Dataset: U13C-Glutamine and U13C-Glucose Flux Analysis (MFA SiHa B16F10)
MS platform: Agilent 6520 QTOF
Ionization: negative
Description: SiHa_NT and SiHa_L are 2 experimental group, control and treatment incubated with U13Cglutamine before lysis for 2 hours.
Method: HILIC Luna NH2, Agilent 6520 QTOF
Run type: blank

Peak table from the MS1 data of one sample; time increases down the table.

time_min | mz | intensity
2.28 | 417.074 | 9.6e2
2.28 | 537.280 | 8.3e2
2.28 | 472.230 | 7.8e2
2.29 | 243.179 | 1.4e3
2.29 | 334.311 | 1.2e3
2.29 | 643.348 | 1.2e3
2.29 | 519.327 | 1.1e3
2.29 | 503.229 | 1.1e3
2.29 | 421.216 | 1.0e3
2.29 | 387.197 | 9.2e2
2.29 | 355.178 | 8.1e2
2.31 | 321.158 | 1.2e3
2.31 | 375.199 | 1.0e3
2.31 | 352.323 | 1.0e3
2.31 | 185.083 | 9.8e2
2.31 | 657.333 | 9.5e2
2.31 | 463.245 | 9.0e2
2.31 | 243.120 | 8.1e2
2.33 | 437.232 | 1.4e3
2.33 | 350.306 | 1.1e3
2.33 | 343.175 | 8.7e2
2.33 | 195.104 | 8.3e2
2.33 | 393.200 | 7.5e2
2.33 | 153.092 | 7.5e2
2.34 | 443.154 | 1.2e3
2.34 | 347.175 | 1.1e3
2.34 | 363.191 | 9.8e2
2.34 | 305.167 | 8.9e2
2.34 | 87.009 | 8.7e2
2.34 | 549.300 | 7.8e2
2.36 | 317.158 | 1.6e3
2.36 | 417.217 | 9.4e2
2.36 | 403.211 | 9.3e2
2.36 | 329.157 | 8.6e2
2.36 | 428.335 | 8.6e2
2.36 | 283.153 | 8.0e2
2.36 | 625.344 | 7.6e2
2.38 | 309.293 | 1.1e3
2.38 | 97.066 | 9.4e2
2.38 | 397.345 | 8.3e2
2.38 | 565.318 | 7.9e2
2.38 | 160.041 | 7.9e2
2.39 | 539.285 | 1.1e3
2.39 | 301.162 | 8.7e2
2.41 | 253.096 | 1.5e3
2.41 | 388.815 | 1.2e3
2.43 | 625.503 | 1.5e3
2.43 | 227.199 | 1.2e3
2.43 | 386.819 | 1.1e3
2.43 | 151.075 | 8.1e2
2.44 | 545.424 | 1.8e3
2.44 | 775.612 | 1.3e3
2.44 | 707.628 | 9.5e2
2.44 | 327.175 | 8.9e2
2.44 | 57.035 | 8.6e2
2.44 | 330.289 | 7.8e2
2.46 | 137.060 | 8.9e2
2.46 | 685.581 | 8.0e2
2.46 | 623.358 | 8.0e2
2.48 | 466.178 | 1.3e3
2.48 | 299.143 | 1.3e3
2.48 | 605.435 | 1.2e3
2.48 | 375.200 | 1.2e3
2.48 | 656.576 | 1.1e3
2.48 | 277.123 | 9.0e2
2.48 | 390.813 | 8.5e2
2.49 | 681.545 | 1.6e3
2.49 | 684.590 | 1.5e3
2.49 | 683.577 | 1.4e3
2.49 | 171.139 | 1.4e3
2.49 | 761.575 | 1.3e3
2.49 | 269.137 | 1.1e3
2.49 | 256.233 | 1.1e3
2.49 | 200.990 | 9.9e2
2.49 | 713.596 | 9.7e2
2.49 | 303.073 | 9.6e2
2.49 | 688.592 | 8.4e2
2.49 | 361.254 | 8.0e2
2.51 | 705.553 | 1.6e3
2.51 | 275.110 | 1.5e3
2.51 | 254.906 | 1.4e3
2.51 | 316.077 | 1.3e3
2.51 | 137.936 | 1.3e3
2.51 | 474.388 | 1.2e3
2.51 | 202.054 | 1.1e3
2.51 | 335.161 | 1.0e3
2.51 | 620.601 | 9.9e2
2.51 | 634.639 | 9.4e2
2.51 | 650.634 | 9.3e2
2.51 | 237.094 | 8.4e2
2.51 | 731.586 | 8.2e2
2.51 | 708.636 | 8.1e2
2.51 | 334.153 | 7.7e2
2.53 | 390.963 | 1.7e3
2.53 | 940.001 | 1.5e3
2.53 | 143.106 | 1.5e3
2.53 | 246.940 | 1.5e3
2.53 | 523.277 | 1.4e3
2.53 | 234.923 | 1.4e3
2.53 | 452.816 | 1.4e3
2.53 | 187.972 | 1.3e3
2.53 | 659.349 | 1.3e3
2.53 | 314.874 | 1.3e3
2.53 | 480.177 | 1.2e3
2.53 | 306.907 | 1.2e3
2.53 | 373.180 | 1.1e3
2.53 | 139.076 | 1.0e3
2.53 | 575.273 | 1.0e3
2.53 | 214.913 | 9.0e2
2.53 | 151.001 | 8.5e2
2.53 | 241.216 | 8.2e2
2.53 | 683.360 | 8.0e2
2.53 | 509.350 | 7.7e2
2.53 | 549.282 | 7.6e2
2.53 | 634.626 | 7.6e2
2.54 | 411.215 | 1.7e3
2.54 | 435.223 | 1.7e3
2.54 | 493.254 | 1.4e3
2.54 | 361.184 | 1.4e3
2.54 | 501.237 | 1.3e3
2.54 | 330.995 | 1.3e3
2.54 | 631.320 | 1.2e3
2.54 | 150.008 | 1.1e3
2.54 | 659.205 | 1.0e3
2.54 | 733.374 | 1.0e3
2.54 | 115.076 | 1.0e3
2.54 | 1015.983 | 9.6e2
2.54 | 705.357 | 9.5e2
2.54 | 627.324 | 9.3e2
2.54 | 747.377 | 8.4e2
2.54 | 718.580 | 8.1e2
2.54 | 827.985 | 7.9e2
2.54 | 753.562 | 7.8e2
2.54 | 855.978 | 7.8e2
2.56 | 585.307 | 1.8e3
2.56 | 525.266 | 1.7e3
2.56 | 583.300 | 1.6e3
2.56 | 680.552 | 1.6e3
2.56 | 691.339 | 1.6e3
2.56 | 317.162 | 1.5e3
2.56 | 629.309 | 1.4e3
2.56 | 597.307 | 1.4e3
2.56 | 495.258 | 1.3e3
2.56 | 643.336 | 1.2e3
2.56 | 635.206 | 1.2e3
2.56 | 641.334 | 1.2e3
2.56 | 625.328 | 1.0e3
2.56 | 671.339 | 1.0e3
2.56 | 497.247 | 1.0e3
2.56 | 513.261 | 9.6e2
2.56 | 731.380 | 9.2e2
2.56 | 689.354 | 8.7e2
2.56 | 649.313 | 8.3e2
2.56 | 751.567 | 8.1e2
2.58 | 615.316 | 1.4e3
2.58 | 519.222 | 1.3e3
2.58 | 749.380 | 1.2e3
2.58 | 569.304 | 1.2e3
2.58 | 563.260 | 1.2e3
2.58 | 444.137 | 1.2e3
2.58 | 545.254 | 1.1e3
2.58 | 761.389 | 1.1e3
2.58 | 319.153 | 1.0e3
2.58 | 559.275 | 1.0e3
2.58 | 603.303 | 1.0e3
2.58 | 745.379 | 9.2e2
2.58 | 439.221 | 8.4e2
2.58 | 685.335 | 8.2e2
2.58 | 717.366 | 8.0e2
2.59 | 1041.042 | 1.7e3
2.59 | 236.176 | 1.5e3
2.59 | 651.515 | 1.5e3
2.59 | 657.336 | 1.4e3
2.59 | 233.154 | 1.3e3
2.59 | 691.349 | 1.3e3
2.59 | 557.277 | 1.3e3
2.59 | 287.103 | 1.2e3
2.59 | 639.313 | 1.0e3
2.59 | 683.563 | 8.8e2
2.61 | 525.146 | 9.1e2
2.63 | 509.257 | 1.0e3
2.63 | 753.548 | 7.6e2
2.64 | 418.077 | 1.3e3
2.64 | 633.314 | 8.6e2
2.66 | 409.240 | 1.4e3
2.66 | 519.109 | 1.1e3
2.66 | 388.814 | 9.6e2
2.66 | 390.315 | 7.7e2
2.66 | 192.903 | 7.4e2
2.69 | 994.938 | 9.8e2
2.69 | 393.290 | 9.6e2
2.69 | 593.259 | 7.9e2
2.69 | 636.212 | 7.5e2
2.74 | 369.241 | 1.1e3
2.74 | 205.161 | 7.9e2
2.74 | 386.820 | 7.6e2
2.76 | 227.202 | 1.1e3
2.76 | 150.937 | 9.2e2
2.76 | 286.096 | 7.6e2
2.79 | 292.892 | 1.0e3
